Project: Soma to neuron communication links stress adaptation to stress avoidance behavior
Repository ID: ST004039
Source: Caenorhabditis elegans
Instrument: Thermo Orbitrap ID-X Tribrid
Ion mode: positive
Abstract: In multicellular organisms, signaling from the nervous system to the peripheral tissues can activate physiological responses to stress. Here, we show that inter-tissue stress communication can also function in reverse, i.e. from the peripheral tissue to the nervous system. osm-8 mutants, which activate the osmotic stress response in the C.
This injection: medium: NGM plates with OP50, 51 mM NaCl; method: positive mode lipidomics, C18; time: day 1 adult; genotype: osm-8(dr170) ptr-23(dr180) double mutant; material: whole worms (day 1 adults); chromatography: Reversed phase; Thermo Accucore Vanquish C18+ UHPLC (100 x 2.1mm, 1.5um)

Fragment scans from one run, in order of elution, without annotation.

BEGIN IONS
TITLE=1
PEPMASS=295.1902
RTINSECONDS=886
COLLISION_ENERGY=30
50.9546 88
57.9794 79
70.7610 100
106.4409 87
149.0233 91
208.5154 89
END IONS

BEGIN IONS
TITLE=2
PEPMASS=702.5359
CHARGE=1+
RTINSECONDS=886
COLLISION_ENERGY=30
89.0594 100
119.1178 44
133.0852 65
396.2874 47
552.0827 50
END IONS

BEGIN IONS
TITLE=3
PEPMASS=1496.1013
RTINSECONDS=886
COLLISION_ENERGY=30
224.2358 15
311.2957 100
603.5349 40
696.6498 73
716.1792 14
758.2521 18
END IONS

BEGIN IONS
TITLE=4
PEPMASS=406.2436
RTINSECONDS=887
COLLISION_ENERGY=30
56.7707 79
57.0339 75
60.4476 89
136.1330 100
208.6567 91
END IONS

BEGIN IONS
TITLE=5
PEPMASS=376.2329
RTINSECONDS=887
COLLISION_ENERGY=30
89.4690 78
99.0435 100
113.3498 79
117.4156 71
END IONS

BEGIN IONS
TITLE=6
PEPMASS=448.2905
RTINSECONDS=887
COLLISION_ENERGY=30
88.0400 32
88.1118 100
102.1288 34
274.8309 34
326.6710 42
END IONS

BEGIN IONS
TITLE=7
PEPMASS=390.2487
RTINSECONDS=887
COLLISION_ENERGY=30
97.9257 9
149.0232 100
167.0356 11
198.2519 8
END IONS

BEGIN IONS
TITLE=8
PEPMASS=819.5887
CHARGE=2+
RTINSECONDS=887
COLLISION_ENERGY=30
504.3482 100
518.3624 76
644.9616 39
1131.1917 39
END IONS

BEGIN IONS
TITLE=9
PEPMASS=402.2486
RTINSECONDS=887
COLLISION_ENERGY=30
63.8808 64
88.1117 100
142.7389 68
174.6838 68
END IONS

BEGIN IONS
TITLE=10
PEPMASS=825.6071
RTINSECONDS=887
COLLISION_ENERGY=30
146.9814 44
147.9845 10
148.9859 7
175.1274 6
184.0732 100
636.3415 6
641.5512 10
642.5423 19
766.5322 12
825.6057 14
END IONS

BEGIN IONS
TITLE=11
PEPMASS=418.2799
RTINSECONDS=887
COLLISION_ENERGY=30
66.9689 55
88.1118 100
90.0011 57
107.1046 50
146.1315 52
203.9187 66
207.9921 62
END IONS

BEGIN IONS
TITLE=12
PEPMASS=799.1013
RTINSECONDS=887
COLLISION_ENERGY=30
86.0965 6
146.9814 6
184.0732 100
END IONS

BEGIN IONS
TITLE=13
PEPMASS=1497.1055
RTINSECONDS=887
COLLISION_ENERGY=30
200.7756 31
311.2958 100
312.2974 54
316.3525 34
363.1416 45
696.6516 51
704.2772 31
710.9796 38
894.6573 31
END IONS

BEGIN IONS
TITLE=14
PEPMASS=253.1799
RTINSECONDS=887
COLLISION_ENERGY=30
74.5382 98
78.9920 100
86.0830 84
92.6234 88
102.0286 88
125.5863 89
198.2680 93
225.6285 93
END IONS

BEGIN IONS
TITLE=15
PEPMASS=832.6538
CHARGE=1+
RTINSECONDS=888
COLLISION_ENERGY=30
184.0733 100
774.6032 6
END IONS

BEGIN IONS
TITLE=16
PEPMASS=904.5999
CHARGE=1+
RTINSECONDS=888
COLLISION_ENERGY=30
146.9811 100
184.0734 31
231.2573 18
251.7175 15
548.4460 18
564.0394 18
617.5510 33
639.5331 60
763.5310 76
822.5947 93
END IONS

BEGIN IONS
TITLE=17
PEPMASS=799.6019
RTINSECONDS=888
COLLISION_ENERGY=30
184.0733 100
END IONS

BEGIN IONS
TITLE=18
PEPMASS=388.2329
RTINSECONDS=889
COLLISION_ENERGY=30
51.9671 38
61.8977 37
63.9733 42
88.1121 100
166.9956 36
226.0239 40
321.0580 41
381.0573 41
END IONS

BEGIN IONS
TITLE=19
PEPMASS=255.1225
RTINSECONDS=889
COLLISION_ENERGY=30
109.1009 82
131.8510 85
137.9423 82
179.1058 100
191.0395 87
END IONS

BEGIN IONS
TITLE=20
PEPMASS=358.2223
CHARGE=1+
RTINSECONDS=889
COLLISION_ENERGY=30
51.7970 52
74.3472 43
88.1119 100
99.7492 48
117.4658 43
END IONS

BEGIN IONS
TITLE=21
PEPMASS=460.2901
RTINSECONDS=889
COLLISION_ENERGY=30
67.9634 38
88.1125 34
136.0399 37
159.0658 100
240.9260 34
270.8250 39
383.3167 55
391.7060 40
END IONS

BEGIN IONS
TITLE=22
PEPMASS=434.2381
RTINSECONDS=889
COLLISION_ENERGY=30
83.0854 73
88.1121 100
228.0030 66
234.2672 79
239.3023 71
END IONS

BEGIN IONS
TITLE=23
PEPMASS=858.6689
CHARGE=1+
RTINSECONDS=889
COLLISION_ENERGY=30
184.0732 100
800.6154 8
END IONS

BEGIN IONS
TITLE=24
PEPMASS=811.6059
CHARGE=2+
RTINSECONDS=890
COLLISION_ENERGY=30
184.0733 100
504.3456 5
617.5569 4
628.5372 4
639.5381 6
640.5351 4
752.5284 5
763.5317 7
800.6172 4
811.5952 7
822.5911 14
874.2851 4
END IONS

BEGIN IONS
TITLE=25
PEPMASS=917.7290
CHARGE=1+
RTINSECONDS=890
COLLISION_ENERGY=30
172.1458 6
184.0732 100
301.0139 12
418.8553 4
504.3430 15
518.3585 8
800.6143 9
844.2578 5
END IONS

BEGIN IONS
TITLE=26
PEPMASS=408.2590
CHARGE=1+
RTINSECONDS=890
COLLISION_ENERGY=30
71.2032 73
91.0920 64
151.3256 78
153.2861 74
195.1215 100
348.3402 93
END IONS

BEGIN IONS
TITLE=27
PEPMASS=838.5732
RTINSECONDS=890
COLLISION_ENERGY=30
162.9560 6
184.0732 100
779.4996 4
END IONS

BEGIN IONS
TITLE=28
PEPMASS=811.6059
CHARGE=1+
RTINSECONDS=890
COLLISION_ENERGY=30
184.0732 100
185.0771 11
END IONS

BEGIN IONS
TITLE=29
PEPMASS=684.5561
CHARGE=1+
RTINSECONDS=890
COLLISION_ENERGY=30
122.8946 83
184.0732 100
211.7994 76
563.2481 84
END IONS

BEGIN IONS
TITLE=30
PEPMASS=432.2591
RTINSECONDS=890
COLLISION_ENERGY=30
88.1123 100
143.0669 34
261.0800 31
355.2898 29
END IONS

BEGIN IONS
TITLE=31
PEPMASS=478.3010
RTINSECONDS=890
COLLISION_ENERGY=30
58.6237 12
71.6641 14
81.6129 12
88.1117 100
151.1934 13
186.7119 11
195.2728 14
330.5228 11
330.7113 12
END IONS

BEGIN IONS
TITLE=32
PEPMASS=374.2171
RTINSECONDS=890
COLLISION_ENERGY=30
50.5071 66
88.1118 92
102.1278 100
121.6987 76
122.5508 73
146.3667 70
185.5133 68
258.4355 75
END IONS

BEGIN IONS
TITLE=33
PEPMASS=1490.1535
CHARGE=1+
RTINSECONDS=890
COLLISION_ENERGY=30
184.0729 100
191.9457 6
331.7517 8
800.6154 9
957.4019 8
END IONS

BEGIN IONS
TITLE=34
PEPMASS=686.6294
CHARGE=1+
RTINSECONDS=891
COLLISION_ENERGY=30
97.1011 100
150.8441 80
END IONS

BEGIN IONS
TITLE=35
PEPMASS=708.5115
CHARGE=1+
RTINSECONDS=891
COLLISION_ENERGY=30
175.8282 5
207.0202 5
212.1078 6
439.2025 14
495.2653 100
496.2721 13
551.3282 97
567.5234 10
607.3892 71
608.3986 8
663.4542 32
664.4639 8
END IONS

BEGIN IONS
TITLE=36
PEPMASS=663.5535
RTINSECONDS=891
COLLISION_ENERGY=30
383.1410 5
439.2040 20
495.2659 100
496.2698 15
551.3289 55
552.3321 8
607.3903 21
608.3948 5
663.5562 81
END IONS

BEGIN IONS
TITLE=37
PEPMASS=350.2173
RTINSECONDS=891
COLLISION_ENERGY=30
50.6575 92
54.5148 74
78.9269 83
110.3487 74
130.4650 85
175.7973 75
189.8432 100
END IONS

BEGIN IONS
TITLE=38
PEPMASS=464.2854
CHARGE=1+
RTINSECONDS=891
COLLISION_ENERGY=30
64.8333 72
74.0961 100
88.1117 84
89.0206 76
97.4171 87
374.4840 73
END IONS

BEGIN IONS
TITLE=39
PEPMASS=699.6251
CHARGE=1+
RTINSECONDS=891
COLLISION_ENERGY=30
343.3895 88
357.1631 81
612.8792 86
695.7996 100
END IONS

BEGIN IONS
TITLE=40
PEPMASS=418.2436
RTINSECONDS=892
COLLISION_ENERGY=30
59.0605 90
88.1123 100
117.9192 58
183.2270 64
END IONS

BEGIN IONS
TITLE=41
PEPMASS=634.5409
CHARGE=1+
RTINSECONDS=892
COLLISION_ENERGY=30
79.8807 64
184.0750 100
188.0392 66
339.2913 72
352.3348 59
END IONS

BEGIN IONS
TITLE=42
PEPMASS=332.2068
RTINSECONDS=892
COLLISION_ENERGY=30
88.1119 100
96.8857 49
107.9476 44
140.1043 54
END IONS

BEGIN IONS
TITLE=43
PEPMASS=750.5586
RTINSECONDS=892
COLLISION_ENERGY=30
88.1120 100
120.9663 6
164.0089 10
184.0736 6
357.2784 4
373.2157 4
587.5380 8
609.5209 6
707.4922 17
END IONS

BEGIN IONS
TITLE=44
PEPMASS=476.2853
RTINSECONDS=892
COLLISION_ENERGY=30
59.0603 100
60.9073 44
62.9805 48
328.6840 42
404.1595 45
END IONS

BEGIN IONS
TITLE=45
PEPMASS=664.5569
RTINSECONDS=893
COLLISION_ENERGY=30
124.9065 5
207.7841 5
394.0817 4
439.2019 18
440.2072 21
495.2669 45
496.2689 100
551.3269 16
552.3310 58
608.3956 32
664.5629 75
END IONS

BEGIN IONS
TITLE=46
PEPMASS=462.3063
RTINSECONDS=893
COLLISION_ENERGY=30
88.1119 100
89.9080 50
97.0645 72
102.1277 94
201.0400 56
243.0463 55
314.0356 56
END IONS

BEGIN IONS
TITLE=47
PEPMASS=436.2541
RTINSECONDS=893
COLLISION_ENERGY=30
71.0854 13
149.0233 100
167.0340 19
246.0558 9
END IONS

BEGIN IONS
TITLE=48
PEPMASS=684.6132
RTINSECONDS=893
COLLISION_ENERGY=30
80.0389 90
100.1955 100
131.4467 100
473.2248 91
END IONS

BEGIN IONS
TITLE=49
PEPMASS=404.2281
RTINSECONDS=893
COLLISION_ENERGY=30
54.0412 26
88.1123 100
101.8491 27
102.1279 32
170.8867 30
END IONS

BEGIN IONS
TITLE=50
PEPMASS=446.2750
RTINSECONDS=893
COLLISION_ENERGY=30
70.9024 28
88.1119 100
102.1275 47
386.2437 30
END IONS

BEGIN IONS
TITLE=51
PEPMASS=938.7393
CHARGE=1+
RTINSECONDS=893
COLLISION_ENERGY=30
178.8581 16
206.7591 14
399.2794 17
553.3091 18
621.7886 17
649.6177 17
665.6263 47
748.6774 16
766.6639 100
837.6962 27
END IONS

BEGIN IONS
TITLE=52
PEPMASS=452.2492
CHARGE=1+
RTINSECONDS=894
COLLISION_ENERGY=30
89.0595 100
133.0857 85
189.1431 57
239.1483 100
END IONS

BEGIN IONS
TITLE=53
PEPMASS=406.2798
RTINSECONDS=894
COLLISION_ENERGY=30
88.1120 100
92.0592 70
107.0212 75
114.0044 77
133.8878 62
152.1869 81
END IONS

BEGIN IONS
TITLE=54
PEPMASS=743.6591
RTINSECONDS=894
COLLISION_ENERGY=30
88.1119 100
89.1152 15
603.5345 25
END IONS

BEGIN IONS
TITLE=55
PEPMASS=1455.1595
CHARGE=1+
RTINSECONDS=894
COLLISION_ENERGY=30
184.0738 100
289.8795 25
731.5230 27
END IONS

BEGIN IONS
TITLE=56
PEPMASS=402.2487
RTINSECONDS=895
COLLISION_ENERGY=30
54.4120 36
57.4674 36
88.1119 100
198.5885 36
204.2898 36
271.1234 34
END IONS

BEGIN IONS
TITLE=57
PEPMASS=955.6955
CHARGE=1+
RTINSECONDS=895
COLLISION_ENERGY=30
165.9927 15
198.0527 21
206.1292 15
268.2649 32
282.0737 38
300.0852 26
433.1883 15
638.6121 100
END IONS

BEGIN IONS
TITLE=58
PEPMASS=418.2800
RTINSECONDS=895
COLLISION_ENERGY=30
63.9937 46
76.0256 36
88.1121 100
266.0555 41
END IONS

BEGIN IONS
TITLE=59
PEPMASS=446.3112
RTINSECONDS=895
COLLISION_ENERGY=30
55.9339 40
88.1121 100
94.1244 34
102.1278 50
173.0125 38
296.8820 36
END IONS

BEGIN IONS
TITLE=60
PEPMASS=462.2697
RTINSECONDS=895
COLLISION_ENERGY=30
59.0606 58
72.0471 44
88.1119 100
102.1276 59
END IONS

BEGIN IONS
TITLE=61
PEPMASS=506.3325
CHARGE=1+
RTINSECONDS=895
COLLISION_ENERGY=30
88.1120 100
99.0442 44
308.8108 40
END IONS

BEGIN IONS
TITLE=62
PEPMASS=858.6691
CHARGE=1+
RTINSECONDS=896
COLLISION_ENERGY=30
119.7295 6
184.0733 100
186.9713 8
628.4419 7
END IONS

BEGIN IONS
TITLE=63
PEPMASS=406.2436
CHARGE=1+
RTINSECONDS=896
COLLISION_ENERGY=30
57.0699 65
69.0703 59
88.1118 100
334.9433 60
361.4197 58
END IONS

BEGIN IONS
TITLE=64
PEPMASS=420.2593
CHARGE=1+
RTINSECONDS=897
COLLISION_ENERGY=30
141.1700 96
174.8681 100
178.9721 92
217.7648 85
END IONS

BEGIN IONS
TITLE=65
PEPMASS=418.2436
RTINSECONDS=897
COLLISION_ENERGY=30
70.6673 34
88.1121 100
155.0842 33
167.5920 40
307.3246 34
END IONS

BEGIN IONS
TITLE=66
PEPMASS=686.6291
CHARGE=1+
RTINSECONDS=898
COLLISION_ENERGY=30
121.0817 100
484.4841 86
539.3296 94
END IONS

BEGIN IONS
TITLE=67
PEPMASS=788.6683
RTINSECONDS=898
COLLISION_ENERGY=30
184.0732 100
END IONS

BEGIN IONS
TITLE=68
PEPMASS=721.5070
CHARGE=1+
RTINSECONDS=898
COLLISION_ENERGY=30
213.1990 96
483.3045 80
613.2554 82
621.4020 100
END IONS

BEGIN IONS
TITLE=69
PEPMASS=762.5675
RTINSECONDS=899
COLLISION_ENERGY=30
184.0733 100
END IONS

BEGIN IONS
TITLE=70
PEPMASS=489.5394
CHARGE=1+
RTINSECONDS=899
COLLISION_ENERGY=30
57.0698 54
59.0603 58
69.0700 40
71.0853 52
74.0962 34
83.0855 73
85.1010 59
88.1122 57
97.1009 100
111.1166 48
125.1325 34
137.0173 34
142.0988 29
180.0367 34
END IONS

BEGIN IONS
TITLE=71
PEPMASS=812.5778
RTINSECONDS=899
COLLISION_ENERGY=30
184.0732 100
222.0136 27
END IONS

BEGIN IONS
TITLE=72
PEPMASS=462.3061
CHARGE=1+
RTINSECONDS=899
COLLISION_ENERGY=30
88.1120 100
97.0649 49
102.1276 65
281.0449 31
END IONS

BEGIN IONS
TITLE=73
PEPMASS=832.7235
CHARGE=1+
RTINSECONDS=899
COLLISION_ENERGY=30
97.9452 61
102.1277 53
183.0987 53
184.0742 100
263.1978 51
547.2178 57
END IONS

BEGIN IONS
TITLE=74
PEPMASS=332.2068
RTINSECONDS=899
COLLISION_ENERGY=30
61.6245 69
64.7171 66
88.1119 100
91.3298 80
155.5298 71
169.0850 68
END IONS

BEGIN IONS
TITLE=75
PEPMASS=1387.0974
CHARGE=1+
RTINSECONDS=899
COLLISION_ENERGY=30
172.1936 67
399.7879 67
422.8535 79
483.1270 65
591.5344 100
695.7383 68
1326.5715 66
END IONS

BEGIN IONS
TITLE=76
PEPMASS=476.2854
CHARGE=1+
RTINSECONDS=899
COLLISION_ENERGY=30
54.3108 61
59.0603 100
69.3470 52
74.4531 62
128.8177 55
155.0009 52
165.7022 56
END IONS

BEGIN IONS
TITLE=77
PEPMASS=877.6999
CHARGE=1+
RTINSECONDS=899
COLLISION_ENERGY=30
128.3532 78
135.3404 100
161.3054 77
185.3042 71
243.3388 78
841.1588 77
END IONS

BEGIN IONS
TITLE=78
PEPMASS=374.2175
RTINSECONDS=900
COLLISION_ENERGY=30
59.0603 50
74.0962 38
88.1120 100
102.1279 50
END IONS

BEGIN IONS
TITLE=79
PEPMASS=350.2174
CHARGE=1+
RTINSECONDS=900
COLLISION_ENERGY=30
53.4445 88
55.9239 86
59.3323 85
85.1143 100
94.2102 94
187.1108 83
END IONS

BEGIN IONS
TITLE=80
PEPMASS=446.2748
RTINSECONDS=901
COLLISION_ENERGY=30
59.0604 29
88.1120 100
102.1277 49
227.7547 30
405.9418 34
END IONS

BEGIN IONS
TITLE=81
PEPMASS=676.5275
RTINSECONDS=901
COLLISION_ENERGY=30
96.8249 28
111.4020 26
165.5171 38
205.6451 31
285.2426 100
594.6572 28
END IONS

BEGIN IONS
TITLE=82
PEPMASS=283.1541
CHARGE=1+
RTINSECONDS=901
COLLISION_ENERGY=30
78.0208 80
90.0327 80
104.9917 95
137.0961 100
159.1854 74
END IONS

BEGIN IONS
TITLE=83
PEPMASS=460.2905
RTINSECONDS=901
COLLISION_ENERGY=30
50.9606 40
59.0606 69
77.9498 48
88.1118 100
102.1275 70
119.0854 95
159.0654 92
383.3169 95
END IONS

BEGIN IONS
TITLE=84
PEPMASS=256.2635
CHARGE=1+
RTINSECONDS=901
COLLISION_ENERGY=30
70.3044 17
187.8000 19
256.2627 100
END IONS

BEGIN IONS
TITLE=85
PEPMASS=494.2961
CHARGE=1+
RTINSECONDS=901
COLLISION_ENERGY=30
59.0603 97
84.8980 68
88.1121 100
101.6988 82
107.6791 100
199.6594 84
237.6601 84
END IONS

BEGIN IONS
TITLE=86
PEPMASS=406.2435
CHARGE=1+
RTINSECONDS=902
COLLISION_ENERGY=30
88.1119 100
102.1271 71
172.9919 69
273.9996 79
END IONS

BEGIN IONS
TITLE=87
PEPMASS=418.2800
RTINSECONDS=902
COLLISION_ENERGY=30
59.0607 63
74.0966 57
88.1119 100
102.1275 59
249.7587 47
END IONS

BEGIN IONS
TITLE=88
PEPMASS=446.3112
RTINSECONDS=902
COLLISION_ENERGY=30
59.0603 40
88.1120 100
97.0648 33
102.1274 44
137.0094 25
END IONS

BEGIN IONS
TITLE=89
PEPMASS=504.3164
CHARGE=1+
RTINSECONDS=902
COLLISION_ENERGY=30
59.0605 65
88.1119 100
103.9448 52
169.8813 48
END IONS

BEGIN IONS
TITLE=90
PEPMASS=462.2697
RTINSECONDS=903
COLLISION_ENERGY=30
51.9055 49
53.9850 47
56.0696 39
63.0698 48
88.1118 100
102.1277 100
118.0313 43
152.9145 56
END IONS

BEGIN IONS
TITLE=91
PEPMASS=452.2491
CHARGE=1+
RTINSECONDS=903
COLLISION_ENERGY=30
89.0597 88
100.8777 60
133.0859 100
239.1198 67
239.1483 68
247.9547 56
446.1980 67
END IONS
